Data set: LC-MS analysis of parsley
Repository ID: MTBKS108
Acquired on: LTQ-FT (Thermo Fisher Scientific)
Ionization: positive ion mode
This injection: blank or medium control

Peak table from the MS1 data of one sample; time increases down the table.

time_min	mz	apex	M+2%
41.52	198.185	4.1e3	-
41.56	614.338	7.9e3	-
41.56	552.905	6.9e3	-
41.56	789.863	4.3e3	-
41.56	199.988	4.1e3	-
41.60	614.348	4.5e3	-
41.60	552.914	4.0e3	-
41.71	691.118	7.7e3	-
41.71	502.636	5.5e3	-
41.71	789.840	4.3e3	-
41.79	564.358	7.8e3	-
41.83	614.325	8.7e3	-
41.83	552.895	7.7e3	-
41.83	227.983	4.9e3	-
41.83	198.185	3.9e3	-
41.95	324.207	1.2e4	-
41.95	691.092	4.1e3	-
42.06	552.887	6.5e3	-
42.10	691.105	6.6e3	-
42.10	502.621	4.4e3	-
42.14	789.817	4.0e3	-
42.18	552.877	6.7e3	-
42.22	614.304	7.7e3	-
42.22	691.090	6.4e3	-
42.22	502.616	4.5e3	-
42.26	249.206	4.2e3	-
42.26	198.185	3.9e3	-
42.33	789.832	4.0e3	-
42.37	199.988	4.3e3	-
42.41	614.328	8.0e3	-
42.45	691.114	6.7e3	-
42.45	227.983	4.9e3	-
42.53	198.185	4.0e3	-
42.60	691.082	4.2e3	-
42.60	552.861	4.1e3	-
42.64	608.385	1.0e4	-
42.72	614.333	6.3e3	-
42.72	614.342	4.0e3	-
42.79	552.878	7.1e3	-
42.79	227.982	4.1e3	-
